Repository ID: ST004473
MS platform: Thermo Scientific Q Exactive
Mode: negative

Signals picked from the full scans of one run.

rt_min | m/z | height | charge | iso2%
4.03 | 257.103 | 3.2e6 | 1 | -
4.03 | 259.119 | 2.7e6 | 1 | -
4.03 | 299.187 | 2.2e6 | 1 | -
4.03 | 227.166 | 2.2e6 | 1 | -
4.03 | 273.135 | 2.0e6 | 1 | -
4.03 | 129.092 | 1.9e6 | 1 | -
4.03 | 257.140 | 1.8e6 | 1 | -
4.03 | 255.160 | 1.6e6 | 1 | -
4.03 | 255.088 | 1.5e6 | 1 | -
4.03 | 243.124 | 3.1e6 | 1 | -
4.03 | 157.051 | 2.3e6 | 1 | -
4.03 | 840.577 | 2.2e6 | 1 | -
4.03 | 199.134 | 1.9e6 | 1 | -
4.05 | 95.025 | 2.2e6 | - | -
4.08 | 816.532 | 2.4e6 | 1 | 38
4.08 | 96.970 | 5.3e6 | - | -
4.09 | 98.967 | 2.0e6 | - | -
4.19 | 406.168 | 5.4e7 | 1 | -
4.21 | 408.175 | 2.0e6 | 1 | -
6.71 | 355.985 | 1.6e6 | - | -
6.71 | 462.990 | 1.5e6 | - | -
6.72 | 356.983 | 1.8e6 | - | -
6.73 | 330.482 | 1.5e6 | - | -
6.75 | 354.986 | 1.7e6 | - | -
6.76 | 140.976 | 1.0e7 | - | -
6.78 | 193.979 | 6.0e6 | - | -
6.80 | 195.976 | 7.8e6 | - | -
6.80 | 197.973 | 3.9e6 | - | -
6.80 | 328.485 | 1.6e6 | - | -
6.82 | 329.483 | 1.8e6 | - | -
6.83 | 74.940 | 2.1e6 | - | -
6.87 | 578.303 | 1.2e7 | 1 | 31
6.87 | 89.970 | 4.4e6 | - | -
6.87 | 602.302 | 3.6e6 | 1 | 30
6.87 | 524.279 | 2.8e6 | 1 | -
6.87 | 480.310 | 6.2e6 | 1 | 5
6.87 | 452.279 | 4.3e6 | 1 | 4
6.87 | 556.318 | 1.5e6 | 1 | -
6.88 | 530.302 | 1.7e7 | 1 | 30
6.88 | 558.334 | 1.4e7 | 1 | 32
6.88 | 72.943 | 9.5e6 | - | -
6.88 | 87.973 | 6.6e6 | - | -
6.88 | 554.303 | 5.7e6 | 1 | 28
6.88 | 500.279 | 3.7e6 | 1 | -
6.88 | 599.321 | 3.2e6 | 1 | 7
6.88 | 70.946 | 1.1e7 | - | -
6.88 | 142.973 | 1.0e7 | - | -
6.88 | 144.970 | 3.3e6 | - | -
6.88 | 125.946 | 2.4e6 | - | -
6.88 | 123.949 | 2.4e6 | - | -
6.88 | 301.983 | 2.0e6 | - | -
6.88 | 248.980 | 1.9e6 | - | -
6.88 | 303.980 | 1.7e6 | - | -
6.92 | 117.019 | 2.5e6 | - | -
6.95 | 173.046 | 4.2e6 | 1 | -
6.95 | 143.071 | 2.5e6 | - | -
6.96 | 145.051 | 3.5e6 | 1 | -
6.97 | 129.056 | 4.5e6 | - | -
6.98 | 101.024 | 2.6e6 | - | -
6.99 | 92.928 | 6.2e6 | - | -
6.99 | 94.925 | 4.3e6 | - | -
7.02 | 168.067 | 2.6e6 | 1 | -
7.02 | 190.037 | 2.5e6 | 1 | -
7.06 | 116.973 | 1.8e6 | - | -
7.07 | 279.039 | 3.2e6 | 1 | 33
7.07 | 132.868 | 2.1e6 | - | -
7.08 | 129.019 | 4.0e6 | 1 | -
7.08 | 219.037 | 3.5e6 | - | -
7.08 | 159.030 | 2.6e6 | 1 | -
7.08 | 226.997 | 7.2e6 | 1 | 34
7.08 | 208.986 | 1.9e6 | 1 | 33
7.08 | 115.040 | 1.9e6 | - | -
7.09 | 96.970 | 3.8e6 | - | -
7.09 | 134.895 | 3.1e6 | - | -
7.09 | 142.999 | 2.0e6 | - | -
7.09 | 283.264 | 2.5e6 | 1 | -
7.09 | 255.233 | 2.5e6 | - | -
7.19 | 303.147 | 1.8e6 | 1 | -
7.24 | 254.016 | 1.5e6 | - | -
7.29 | 89.024 | 7.1e6 | 1 | -
7.31 | 189.041 | 1.4e7 | 1 | 1
7.34 | 103.040 | 6.1e6 | - | -
7.48 | 157.037 | 1.8e6 | - | -
7.56 | 218.103 | 1.6e7 | 1 | 1
7.56 | 281.099 | 4.0e6 | 1 | -
7.56 | 254.080 | 2.2e6 | - | -
7.71 | 217.003 | 4.6e6 | - | -
7.89 | 128.035 | 7.0e6 | 1 | 1
7.92 | 237.092 | 1.4e7 | 1 | 4
7.92 | 159.066 | 2.1e6 | 1 | -
7.92 | 165.019 | 1.7e6 | 1 | -
7.96 | 134.895 | 5.1e6 | - | -
7.96 | 136.892 | 1.7e6 | - | -
8.01 | 94.981 | 4.2e6 | - | -
8.24 | 582.200 | 2.3e6 | 1 | 7
8.41 | 131.035 | 3.5e6 | 1 | -
8.56 | 203.083 | 9.0e6 | 1 | -
8.65 | 164.072 | 4.9e7 | 1 | -
8.94 | 130.134 | 1.6e6 | 1 | -
9.00 | 130.040 | 1.8e6 | 1 | -
9.01 | 212.091 | 2.4e6 | 1 | -
9.04 | 130.087 | 1.3e8 | - | -
9.06 | 130.040 | 1.8e6 | 1 | -
9.07 | 131.091 | 8.9e6 | 1 | -
9.17 | 130.040 | 1.6e6 | - | -
9.21 | 130.135 | 1.5e6 | - | -
9.59 | 146.966 | 6.2e6 | - | -
9.65 | 132.868 | 2.2e6 | - | -
9.65 | 134.865 | 1.8e6 | - | -
9.65 | 105.989 | 1.9e6 | - | -
9.79 | 141.017 | 2.8e7 | - | -
9.86 | 217.003 | 6.8e6 | - | -
9.93 | 128.035 | 3.1e6 | 1 | 12
9.96 | 99.006 | 1.8e6 | - | -
9.97 | 237.092 | 1.3e7 | 1 | 4
9.99 | 305.045 | 6.7e6 | 1 | 5
10.00 | 121.030 | 2.6e6 | - | -
10.00 | 165.019 | 3.5e6 | 1 | 11
10.00 | 173.082 | 2.6e6 | 1 | -
10.00 | 201.041 | 2.5e6 | 1 | -
10.02 | 176.093 | 4.0e6 | 1 | -
10.05 | 159.066 | 5.0e6 | 1 | 1
10.12 | 145.014 | 4.0e7 | 1 | 1
10.12 | 101.024 | 7.6e6 | 1 | 1
10.15 | 148.044 | 8.6e6 | 1 | 5
10.21 | 124.007 | 4.2e7 | 1 | 5
10.25 | 131.035 | 4.9e6 | 1 | 1
10.26 | 180.067 | 1.8e7 | 1 | 1
10.35 | 115.004 | 3.2e6 | - | -
10.38 | 245.043 | 6.1e6 | 1 | 2
10.42 | 146.966 | 4.4e6 | - | -
10.51 | 161.046 | 1.4e7 | 1 | -
10.54 | 145.051 | 1.6e6 | 1 | -
10.76 | 116.072 | 6.1e7 | 1 | -
10.80 | 131.035 | 1.2e7 | - | -
10.87 | 251.071 | 3.0e6 | 1 | 1
10.90 | 188.056 | 2.3e6 | - | -
11.22 | 195.051 | 9.5e6 | - | -
11.22 | 251.071 | 4.7e6 | - | -
11.23 | 223.050 | 6.0e6 | - | -
11.23 | 220.050 | 1.6e6 | - | -
11.24 | 221.053 | 1.8e7 | - | -
11.25 | 247.069 | 2.1e6 | - | -
11.27 | 188.056 | 3.5e6 | 1 | -
11.29 | 92.035 | 1.2e7 | - | -
11.29 | 118.041 | 8.3e6 | - | -
11.30 | 185.076 | 7.2e7 | 1 | 1
11.30 | 184.073 | 6.0e6 | - | -
11.30 | 105.038 | 4.2e6 | 1 | -
11.31 | 74.024 | 6.6e6 | - | -
11.31 | 149.055 | 3.8e6 | - | -
11.32 | 123.048 | 5.9e6 | - | -
11.32 | 167.066 | 6.7e6 | - | -
11.34 | 245.097 | 4.2e7 | - | -
11.34 | 248.072 | 2.5e7 | - | -
11.34 | 371.160 | 7.1e6 | - | -
11.34 | 244.094 | 3.4e6 | - | -
11.36 | 73.029 | 1.5e6 | 1 | -
11.40 | 378.150 | 1.7e6 | - | -
11.41 | 379.146 | 9.4e6 | - | -
11.43 | 117.019 | 1.6e7 | 1 | 1
11.51 | 161.046 | 1.5e6 | 1 | -
11.67 | 114.936 | 1.8e6 | - | -
11.70 | 114.936 | 1.7e6 | - | -
11.75 | 114.936 | 1.9e6 | - | -
11.79 | 103.004 | 8.3e6 | 1 | 1
11.84 | 134.895 | 2.4e6 | - | -
11.87 | 114.936 | 2.0e6 | - | -
11.90 | 114.936 | 2.1e6 | - | -
12.13 | 86.000 | 1.6e6 | - | -
12.30 | 146.966 | 3.1e6 | - | -
12.64 | 99.006 | 1.8e6 | - | -
12.66 | 116.935 | 2.8e6 | - | -
12.68 | 123.902 | 2.7e7 | 1 | 78
12.68 | 134.865 | 5.7e6 | - | -
12.68 | 132.868 | 5.2e6 | - | -
12.68 | 134.895 | 4.4e6 | - | -
12.68 | 127.897 | 4.0e6 | 1 | -
12.68 | 96.970 | 2.1e6 | - | -
12.68 | 221.801 | 1.9e6 | - | -
12.68 | 136.863 | 1.6e6 | - | -
12.69 | 223.798 | 2.8e6 | 1 | 51
12.69 | 214.833 | 3.4e6 | - | -
12.70 | 114.936 | 6.1e6 | - | -
12.70 | 212.835 | 2.9e6 | - | -
12.80 | 102.056 | 3.2e6 | - | -
12.80 | 146.046 | 3.6e7 | 1 | 1
12.81 | 128.035 | 2.8e6 | 1 | -
12.81 | 288.120 | 2.0e6 | - | -
12.85 | 306.077 | 2.5e7 | 1 | 4
12.93 | 147.030 | 6.5e6 | - | -
12.94 | 133.014 | 1.6e7 | 1 | 1
13.00 | 606.075 | 5.6e6 | - | -
13.00 | 402.029 | 1.5e6 | 1 | 7
13.00 | 96.960 | 7.7e7 | 1 | 5
13.00 | 194.928 | 8.3e6 | - | -
13.07 | 118.051 | 1.9e7 | 1 | 1
13.07 | 173.009 | 3.6e6 | 1 | -
13.12 | 175.025 | 2.4e6 | 1 | -
13.15 | 565.048 | 9.1e6 | 1 | 5
13.15 | 116.929 | 2.5e6 | - | -
13.15 | 321.088 | 2.5e6 | 1 | 4
13.17 | 145.062 | 2.5e7 | 1 | 1
13.17 | 304.115 | 3.4e6 | 1 | 1
13.23 | 74.025 | 6.2e6 | 1 | -
13.23 | 134.895 | 4.9e6 | - | -
13.26 | 346.056 | 2.1e6 | 1 | -
13.34 | 214.049 | 2.5e7 | 1 | 1
13.34 | 579.027 | 3.0e6 | 1 | -
13.37 | 104.035 | 7.6e6 | - | -
13.40 | 316.117 | 1.2e7 | 1 | 2
13.40 | 662.103 | 4.3e6 | 1 | 5
13.40 | 242.080 | 2.4e6 | 1 | -
13.43 | 174.088 | 2.2e6 | 1 | -
13.43 | 337.083 | 2.0e6 | 1 | 4
13.46 | 426.023 | 2.8e6 | 1 | 3
13.51 | 667.065 | 2.3e7 | 1 | 50
13.51 | 333.029 | 1.0e7 | 2 | -
13.51 | 611.146 | 7.5e6 | 1 | 9
13.51 | 334.027 | 4.7e6 | 2 | -
13.51 | 670.063 | 3.2e6 | - | -
13.51 | 305.069 | 2.7e6 | 2 | -
13.51 | 671.058 | 2.2e6 | 1 | 19
13.54 | 217.003 | 2.5e6 | 1 | -
13.60 | 191.020 | 1.3e7 | 1 | 2
13.60 | 505.989 | 6.5e6 | 1 | 3
13.63 | 96.938 | 1.7e6 | - | -
13.66 | 196.895 | 8.0e6 | - | -
13.66 | 239.077 | 4.1e6 | 1 | -
13.66 | 96.961 | 3.8e6 | - | -
13.69 | 179.056 | 3.0e6 | 1 | -
13.71 | 96.939 | 4.4e6 | - | -
13.74 | 96.970 | 2.7e8 | 1 | 1
13.74 | 194.947 | 7.0e7 | 1 | 2
13.74 | 78.959 | 3.8e7 | 1 | 1
13.74 | 176.936 | 2.7e7 | 1 | 2
13.74 | 292.924 | 2.2e7 | 1 | 2
13.74 | 390.901 | 4.9e6 | - | -
13.74 | 216.929 | 4.6e6 | - | -
13.74 | 174.947 | 3.9e6 | - | -
13.74 | 314.906 | 2.4e6 | - | -
13.74 | 412.883 | 1.6e6 | - | -
13.77 | 97.000 | 4.5e6 | - | -
13.77 | 156.991 | 2.6e6 | - | -
13.77 | 97.006 | 1.6e6 | - | -
13.83 | 178.973 | 4.6e6 | - | -
13.85 | 96.940 | 3.2e6 | - | -
13.88 | 116.072 | 1.8e6 | - | -
13.91 | 97.001 | 2.9e6 | - | -
13.94 | 114.936 | 6.0e6 | - | -
14.09 | 86.000 | 2.0e6 | - | -
14.43 | 242.080 | 2.1e7 | 1 | 1
14.43 | 168.043 | 7.2e6 | 1 | 1
14.43 | 280.036 | 4.1e6 | 1 | 2
15.14 | 119.017 | 1.6e6 | - | -
15.84 | 196.895 | 3.3e6 | - | -
16.72 | 194.906 | 1.7e6 | - | -
16.74 | 94.981 | 7.3e6 | - | -
16.78 | 155.002 | 1.4e7 | 1 | 1
16.82 | 140.963 | 2.3e6 | 1 | -
16.83 | 141.070 | 2.7e6 | - | -
16.86 | 176.984 | 1.7e6 | - | -
16.88 | 204.971 | 2.5e6 | 1 | -
16.89 | 178.973 | 1.0e7 | - | -
16.89 | 126.905 | 1.7e6 | - | -
16.89 | 140.963 | 6.2e6 | - | -
16.90 | 146.966 | 3.9e6 | - | -
16.91 | 260.976 | 5.0e6 | - | -
16.91 | 142.996 | 4.5e6 | - | -
16.92 | 119.017 | 1.7e6 | - | -
16.92 | 246.981 | 8.4e6 | - | -
16.92 | 286.974 | 2.2e6 | - | -
16.93 | 140.952 | 2.9e6 | - | -
16.95 | 368.977 | 2.1e6 | - | -
16.95 | 450.980 | 1.6e6 | - | -
16.98 | 282.958 | 4.6e6 | - | -
16.98 | 140.963 | 9.5e6 | - | -
17.00 | 181.009 | 2.5e7 | - | -
17.00 | 99.006 | 2.1e7 | - | -
17.00 | 141.070 | 1.1e7 | - | -
17.00 | 142.996 | 4.9e6 | - | -
17.00 | 143.991 | 3.4e6 | - | -
17.01 | 119.017 | 8.0e6 | 1 | 4
17.01 | 328.985 | 6.3e6 | - | -
17.02 | 179.038 | 9.9e6 | 1 | -
17.02 | 140.953 | 4.0e6 | - | -
17.02 | 222.913 | 1.6e6 | - | -
17.03 | 140.963 | 1.1e7 | - | -
17.03 | 141.070 | 1.1e7 | - | -
17.04 | 364.961 | 3.7e6 | - | -
17.05 | 141.071 | 1.0e7 | - | -
17.06 | 141.081 | 4.1e6 | 1 | -
17.06 | 140.963 | 1.2e7 | 1 | -
17.07 | 264.016 | 2.0e6 | - | -
17.07 | 222.914 | 1.9e6 | 1 | -
17.09 | 141.070 | 1.3e7 | - | -
17.09 | 223.126 | 2.0e6 | - | -
17.09 | 116.973 | 1.9e6 | - | -
17.10 | 141.071 | 1.2e7 | - | -
17.10 | 127.001 | 3.3e6 | 1 | -
17.12 | 140.953 | 4.7e6 | - | -
17.13 | 140.963 | 1.4e7 | - | -
17.13 | 141.072 | 7.0e6 | - | -
17.13 | 492.991 | 7.8e6 | - | -
17.15 | 119.017 | 3.9e6 | - | -
17.16 | 263.013 | 2.7e7 | - | -
17.16 | 141.081 | 5.2e6 | - | -
17.16 | 346.019 | 2.4e6 | - | -
17.16 | 410.988 | 8.6e6 | - | -
17.17 | 141.082 | 4.0e6 | - | -
17.19 | 140.966 | 3.9e6 | - | -
17.19 | 140.962 | 1.1e7 | - | -
17.19 | 119.017 | 3.8e6 | 1 | -
17.21 | 140.954 | 4.2e6 | 1 | -
17.21 | 141.083 | 4.1e6 | - | -
17.22 | 140.952 | 5.2e6 | 1 | -
17.23 | 119.017 | 3.6e6 | - | -
17.24 | 141.081 | 5.0e6 | - | -
17.25 | 141.070 | 1.5e7 | - | -
17.25 | 223.125 | 2.5e6 | - | -
17.25 | 305.192 | 2.1e6 | - | -
17.26 | 119.017 | 3.8e6 | - | -
17.26 | 345.016 | 2.6e7 | - | -
17.26 | 427.019 | 1.3e7 | - | -
17.26 | 446.964 | 2.3e6 | - | -
17.27 | 140.966 | 2.9e6 | - | -
17.27 | 225.024 | 3.6e6 | - | -
17.28 | 635.015 | 1.6e6 | - | -
17.29 | 140.954 | 4.8e6 | - | -
17.29 | 141.082 | 5.3e6 | - | -
17.29 | 127.997 | 1.6e6 | - | -
17.30 | 140.952 | 5.5e6 | - | -
17.32 | 141.081 | 5.7e6 | 1 | -
17.32 | 141.072 | 5.3e6 | - | -
17.33 | 140.963 | 1.6e7 | - | -
17.33 | 222.914 | 2.7e6 | - | -
17.33 | 658.001 | 2.1e6 | - | -
17.34 | 141.082 | 5.3e6 | 1 | -
17.35 | 140.953 | 5.5e6 | 1 | -
17.35 | 304.854 | 2.3e6 | - | -
17.36 | 141.068 | 5.0e6 | - | -
17.38 | 141.081 | 5.3e6 | - | -
17.40 | 140.954 | 4.1e6 | - | -
17.41 | 141.082 | 4.6e6 | 1 | -
17.42 | 119.017 | 3.0e6 | - | -
17.42 | 141.070 | 1.5e7 | - | -
17.42 | 223.126 | 2.7e6 | 1 | -
17.42 | 305.194 | 2.3e6 | - | -
17.43 | 140.966 | 3.8e6 | - | -
17.44 | 528.967 | 1.7e6 | - | -
17.45 | 222.914 | 2.7e6 | - | -
17.45 | 533.992 | 2.6e6 | - | -
17.45 | 304.854 | 2.3e6 | 1 | -
17.46 | 140.963 | 1.5e7 | - | -
17.47 | 141.081 | 5.5e6 | - | -
17.48 | 822.006 | 1.5e6 | - | -
17.49 | 141.070 | 1.5e7 | - | -
17.49 | 223.126 | 2.6e6 | 1 | -
17.49 | 305.193 | 2.3e6 | - | -
17.50 | 140.966 | 4.5e6 | - | -
17.51 | 574.994 | 1.1e7 | - | -
17.51 | 471.034 | 3.0e6 | - | -
17.51 | 656.997 | 1.1e7 | - | -
17.52 | 141.017 | 1.2e9 | - | -
17.54 | 222.914 | 2.7e6 | - | -
17.54 | 304.854 | 2.4e6 | 1 | -
17.55 | 140.963 | 1.5e7 | 1 | -
17.57 | 223.020 | 2.6e8 | 1 | -
17.57 | 143.021 | 1.1e7 | - | -
17.57 | 140.953 | 5.6e6 | 1 | -
17.58 | 575.999 | 1.6e6 | - | -
17.59 | 141.081 | 5.1e6 | - | -
17.60 | 697.999 | 2.8e6 | 1 | -
17.60 | 809.023 | 1.6e6 | - | -
17.61 | 686.018 | 2.8e6 | 1 | -
17.61 | 961.048 | 1.7e6 | - | -
17.62 | 780.001 | 1.9e6 | - | -
17.62 | 551.032 | 5.9e7 | 1 | 4
17.62 | 509.022 | 6.6e6 | - | -
17.62 | 634.039 | 6.0e6 | - | -
17.62 | 879.045 | 4.0e6 | 1 | 8
17.62 | 553.012 | 3.2e6 | 1 | -
17.62 | 591.025 | 2.2e6 | 1 | -
17.62 | 428.023 | 1.6e6 | - | -
17.63 | 305.023 | 2.7e8 | 1 | 2
17.63 | 387.027 | 1.8e8 | 1 | 2
17.63 | 469.029 | 1.0e8 | 1 | -
17.63 | 715.039 | 1.9e7 | 1 | 6
17.63 | 821.003 | 6.5e6 | - | -
17.63 | 140.953 | 5.4e6 | 1 | -
17.63 | 903.006 | 4.5e6 | - | -
17.63 | 645.017 | 3.4e6 | - | -
17.63 | 140.965 | 1.1e7 | - | -
17.63 | 615.996 | 3.4e6 | 1 | -
17.63 | 727.020 | 2.5e6 | 1 | -
17.64 | 739.000 | 9.1e6 | 1 | -
17.64 | 797.042 | 8.1e6 | 1 | -
17.64 | 985.009 | 2.3e6 | 1 | -
17.64 | 768.021 | 2.1e6 | - | -
17.64 | 635.041 | 1.6e6 | - | -
